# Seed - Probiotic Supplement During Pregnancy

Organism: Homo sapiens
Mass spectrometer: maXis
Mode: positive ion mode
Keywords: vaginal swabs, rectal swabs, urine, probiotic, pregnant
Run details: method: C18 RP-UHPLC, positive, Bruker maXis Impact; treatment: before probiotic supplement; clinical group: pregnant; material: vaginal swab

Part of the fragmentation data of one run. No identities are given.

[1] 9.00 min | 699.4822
186.128[20]
380.251[26]
408.266[25]
438.294[30]
447.297[25]
467.307[48]
467.811[26]
699.478[999]

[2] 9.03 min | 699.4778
117.094[16]
389.249[12]
409.267[21]
438.280[12]
447.286[8]
525.355[9]
696.477[8]
699.477[999]

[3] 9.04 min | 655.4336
632.422[52]
632.945[50]
655.434[999]

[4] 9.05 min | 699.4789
380.247[8]
438.289[7]
467.321[6]
699.477[999]

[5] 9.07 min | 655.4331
184.893[41]
632.424[121]
632.940[72]
652.423[44]
655.432[999]

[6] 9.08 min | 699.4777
409.272[6]
554.368[6]
699.477[999]

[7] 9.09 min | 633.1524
223.065[23]
224.066[11]
225.049[8]
267.005[6]
283.049[7]
300.063[6]
302.059[6]
341.015[7]
343.015[7]
355.067[24]
356.071[10]
357.071[16]
358.067[5]
359.068[7]
431.096[6]
630.405[5]
633.151[999]

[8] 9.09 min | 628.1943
73.048[87]
147.066[90]
223.065[465]
224.065[108]
225.049[122]
267.000[299]
281.055[302]
285.011[217]
297.085[126]
299.064[256]
300.065[94]
341.020[176]
355.073[999]
356.072[251]
357.073[233]
359.030[108]
371.103[203]
429.089[111]

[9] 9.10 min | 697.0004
157.123[640]
175.135[999]
380.258[915]
409.269[739]
487.334[549]
525.352[612]
553.368[760]
634.151[781]
694.602[598]

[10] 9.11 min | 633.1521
223.061[28]
281.054[21]
283.048[13]
301.065[15]
356.070[24]
357.068[26]
633.152[999]

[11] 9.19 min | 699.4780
380.751[54]
409.263[70]
429.284[43]
438.286[117]
467.814[68]
525.850[45]
697.449[92]
697.961[49]
699.476[999]

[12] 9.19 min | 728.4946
337.109[31]
706.148[30]
724.912[32]
724.972[144]
725.470[168]
725.827[29]
725.973[53]
726.165[34]
726.488[29]
728.498[999]

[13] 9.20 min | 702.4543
108.089[66]
117.093[101]
140.071[53]
313.199[72]
380.755[59]
505.330[53]
698.973[505]
699.477[847]
699.975[371]
700.486[278]
702.455[999]

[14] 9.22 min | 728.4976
82.945[10]
184.072[10]
706.134[8]
724.972[47]
725.471[27]
725.839[12]
725.976[16]
726.171[22]
726.495[9]
728.498[999]

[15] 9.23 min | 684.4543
295.010[36]
387.236[32]
661.943[39]
680.944[235]
681.440[164]
681.937[29]
682.454[30]
684.452[999]

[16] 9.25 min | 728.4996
724.966[5]
725.500[9]
725.831[9]
726.163[10]
728.499[999]

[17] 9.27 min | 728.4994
725.507[10]
726.172[6]
728.499[999]

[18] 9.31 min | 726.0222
175.137[235]
337.106[999]
447.297[314]
505.342[232]
724.468[263]

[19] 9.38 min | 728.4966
344.770[24]
626.072[32]
725.198[29]
725.496[175]
725.832[227]
726.166[238]
726.505[74]
726.826[31]
726.983[30]
728.500[999]

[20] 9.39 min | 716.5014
115.077[79]
117.094[75]
159.143[33]
387.228[33]
427.272[39]
505.334[39]
554.387[34]
690.464[55]
713.475[999]
713.918[41]
713.976[948]
714.477[376]
714.984[169]

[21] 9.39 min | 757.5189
184.074[31]
285.818[17]
365.127[19]
757.517[999]

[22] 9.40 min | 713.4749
115.078[45]
184.891[26]
284.822[23]
438.284[23]
445.280[23]
447.301[23]
563.362[22]
690.473[40]
690.976[29]
713.475[999]

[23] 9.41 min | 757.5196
184.075[10]
284.815[9]
757.520[999]

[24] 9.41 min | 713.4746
115.076[27]
157.104[23]
389.255[22]
690.470[30]
690.977[24]
713.474[999]

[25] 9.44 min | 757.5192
756.507[12]
757.019[13]
757.306[6]
757.415[8]
757.519[999]
757.728[5]
757.934[11]

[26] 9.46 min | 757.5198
756.514[21]
757.013[23]
757.519[999]
758.019[854]

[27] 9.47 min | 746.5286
99.081[193]
117.093[853]
157.104[263]
157.124[257]
175.134[525]
233.176[321]
313.202[235]
331.213[269]
389.254[736]
429.283[187]
447.297[999]
448.298[223]
505.336[880]
506.338[218]
563.381[742]
621.422[451]
679.461[562]
737.500[360]

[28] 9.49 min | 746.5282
115.079[200]
117.093[664]
157.103[239]
175.135[699]
233.176[284]
313.201[281]
331.211[406]
371.242[230]
389.253[999]
445.277[223]
447.296[998]
448.296[262]
505.335[828]
506.337[241]
563.377[638]
621.419[550]
679.463[435]
737.502[387]

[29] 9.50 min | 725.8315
190.904[77]
725.832[999]

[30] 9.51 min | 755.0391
117.096[628]
244.166[612]
284.816[878]
389.252[669]
447.283[999]
563.375[685]
750.125[774]

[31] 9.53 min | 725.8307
724.830[103]
725.158[114]
725.500[755]
725.745[73]
725.830[999]
726.163[636]

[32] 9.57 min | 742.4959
115.077[75]
117.092[73]
175.135[49]
284.821[30]
331.205[25]
342.771[29]
387.240[42]
389.246[38]
445.277[46]
503.308[28]
505.337[37]
561.362[28]
563.387[26]
677.449[24]
719.484[35]
719.998[40]
737.508[28]
742.494[999]

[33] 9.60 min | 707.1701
73.050[6]
223.068[10]
224.068[7]
268.998[8]
281.052[7]
285.013[6]
287.015[7]
341.025[9]
343.017[10]
355.073[10]
356.072[7]
357.071[27]
361.025[6]
431.091[7]
707.170[999]

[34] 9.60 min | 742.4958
175.136[25]
719.495[35]
719.994[37]
720.505[24]
742.497[999]

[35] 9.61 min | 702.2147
80.950[119]
207.037[138]
223.068[356]
267.002[222]
269.005[129]
281.054[278]
282.049[173]
285.016[202]
299.072[188]
341.017[273]
355.072[999]
356.067[222]
357.071[306]
359.031[336]
361.029[166]
371.097[333]
429.087[248]
430.094[144]

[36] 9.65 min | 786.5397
785.536[39]
786.032[30]
786.540[999]

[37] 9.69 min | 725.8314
190.905[26]
284.822[21]
685.432[26]
725.831[999]

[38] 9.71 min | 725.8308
284.817[20]
725.831[999]

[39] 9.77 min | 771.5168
99.084[31]
115.077[70]
117.091[47]
175.139[45]
233.178[50]
313.203[38]
387.240[58]
389.251[73]
445.278[81]
447.291[76]
448.291[32]
503.315[45]
505.336[33]
563.379[74]
621.422[48]
679.469[45]
748.514[94]
771.518[999]

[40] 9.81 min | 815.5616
814.378[8]
814.554[31]
815.049[22]
815.453[12]
815.560[999]
815.897[16]

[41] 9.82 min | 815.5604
284.817[6]
815.560[999]

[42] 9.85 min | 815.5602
814.551[46]
815.052[35]
815.561[999]
815.890[6]

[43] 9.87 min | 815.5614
814.554[53]
815.056[48]
815.561[999]
815.897[5]

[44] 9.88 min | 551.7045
175.072[59]
191.024[100]
193.018[81]
363.135[59]
389.256[62]
549.892[64]
551.703[999]

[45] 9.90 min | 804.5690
115.077[342]
117.092[739]
157.105[409]
175.135[699]
186.125[459]
233.176[288]
331.212[416]
389.253[879]
447.294[999]
448.297[255]
505.336[763]
563.378[784]
621.419[755]
679.462[651]
680.464[245]
737.503[420]
738.502[251]
795.547[425]

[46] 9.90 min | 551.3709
174.072[35]
249.066[76]
551.370[999]

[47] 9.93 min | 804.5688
115.077[379]
117.092[886]
157.105[432]
157.123[333]
175.135[518]
233.176[437]
331.211[353]
389.254[888]
447.293[966]
505.335[999]
563.378[812]
621.419[819]
679.459[668]
680.466[365]
737.505[561]
795.546[464]
801.036[454]
801.539[399]

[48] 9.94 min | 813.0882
157.104[734]
175.134[538]
313.202[607]
389.250[582]
447.299[594]
679.462[999]
727.959[563]
737.514[639]
795.534[689]

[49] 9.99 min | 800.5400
81.034[49]
82.946[34]
117.093[52]
175.136[34]
190.905[41]
233.175[47]
389.253[136]
447.292[46]
505.330[50]
563.379[37]
621.419[104]
622.428[37]
677.449[37]
679.472[38]
680.465[46]
737.502[56]
738.510[39]
800.537[999]

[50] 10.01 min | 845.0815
338.117[12]
447.299[12]
815.566[12]
843.569[57]
845.083[999]

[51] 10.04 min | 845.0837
843.053[7]
843.577[54]
845.083[999]

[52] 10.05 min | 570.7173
570.042[80]
570.383[51]
570.719[999]
571.053[926]

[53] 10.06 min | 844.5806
843.574[70]
844.077[56]
844.581[999]
844.770[5]
844.884[5]
844.974[10]

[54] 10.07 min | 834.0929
99.082[390]
117.092[999]
157.104[349]
157.125[331]
175.134[647]
186.125[572]
233.177[434]
313.202[366]
331.212[390]
389.251[775]
447.295[948]
505.334[719]
563.378[801]
621.417[884]
679.458[628]
680.462[379]
737.503[599]
795.545[496]

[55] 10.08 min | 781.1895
207.033[14]
223.065[18]
269.007[16]
281.052[21]
283.050[12]
285.013[19]
299.066[14]
300.063[14]
301.060[12]
343.014[18]
355.070[38]
356.073[28]
357.069[37]
358.067[25]
361.027[13]
429.087[12]
725.827[18]
781.189[999]

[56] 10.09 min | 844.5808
843.571[61]
844.075[64]
844.581[999]

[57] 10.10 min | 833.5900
115.077[430]
117.093[925]
157.123[326]
175.135[825]
186.126[430]
233.177[496]
313.201[359]
389.253[999]
447.294[952]
448.298[340]
505.334[891]
506.338[319]
563.379[771]
621.419[884]
679.461[879]
680.465[331]
737.505[607]
795.544[436]

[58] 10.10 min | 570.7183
174.073[17]
262.136[15]
389.250[21]
447.298[20]
570.717[999]

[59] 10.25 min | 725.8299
117.096[46]
284.815[72]
621.418[45]
725.831[999]

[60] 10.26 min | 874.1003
81.032[7]
190.902[9]
545.366[6]
679.467[9]
836.249[6]
872.094[6]
872.593[98]
874.102[999]

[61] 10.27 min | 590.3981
284.812[22]
590.401[999]

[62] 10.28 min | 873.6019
190.904[6]
872.082[5]
873.601[999]

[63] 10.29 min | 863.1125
99.083[292]
115.078[308]
117.092[774]
157.106[465]
157.125[376]
175.134[749]
186.125[419]
313.201[314]
389.252[729]
447.294[999]
505.335[817]
563.380[823]
621.423[727]
679.461[746]
737.500[458]
738.505[298]
795.548[691]
853.583[405]

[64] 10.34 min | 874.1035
872.593[65]
874.104[999]

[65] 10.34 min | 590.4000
87.046[10]
174.070[13]
175.073[13]
249.063[13]
307.099[11]
365.135[8]
423.204[8]
563.373[12]
587.564[8]
590.400[999]

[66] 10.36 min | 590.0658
117.959[9]
145.055[9]
155.056[14]
174.073[23]
232.115[13]
234.115[9]
247.049[10]
249.065[20]
307.104[10]
423.191[13]
539.278[9]
590.065[999]

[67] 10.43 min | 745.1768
117.092[35]
460.302[31]
745.175[999]

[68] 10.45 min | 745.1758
744.165[37]
744.514[51]
744.840[755]
745.180[999]
745.510[792]

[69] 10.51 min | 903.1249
117.094[7]
899.954[11]
901.616[110]
903.124[999]

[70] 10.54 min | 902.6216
175.134[7]
389.258[10]
506.335[6]
563.380[5]
679.465[7]
900.287[5]
902.623[999]

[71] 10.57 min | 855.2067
223.066[69]
224.065[62]
225.057[63]
281.049[93]
299.062[61]
300.063[64]
342.018[85]
343.023[98]
355.073[351]
356.074[230]
357.069[198]
359.031[67]
371.100[61]
372.098[81]
373.095[65]
429.091[76]
431.088[97]
855.209[999]

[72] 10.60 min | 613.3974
191.026[30]
211.031[29]
249.063[55]
250.066[25]
307.111[33]
355.068[48]
389.254[27]
447.301[44]
539.282[23]
563.379[34]
609.399[53]
609.747[324]
610.080[999]
610.346[92]
610.415[608]
610.747[146]
611.085[43]
611.351[37]

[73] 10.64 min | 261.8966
115.969[136]
132.045[479]
180.081[226]
190.066[145]
206.085[267]
207.094[147]
208.081[229]
219.092[524]
230.875[158]
233.071[154]
234.080[454]
235.087[999]
236.091[118]

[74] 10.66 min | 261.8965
104.050[172]
115.966[348]
132.046[406]
180.082[190]
190.069[356]
192.875[249]
202.866[216]
205.076[269]
206.087[346]
208.078[204]
217.076[421]
218.080[231]
219.094[748]
233.070[186]
234.080[726]
235.087[999]
236.077[208]
246.074[202]
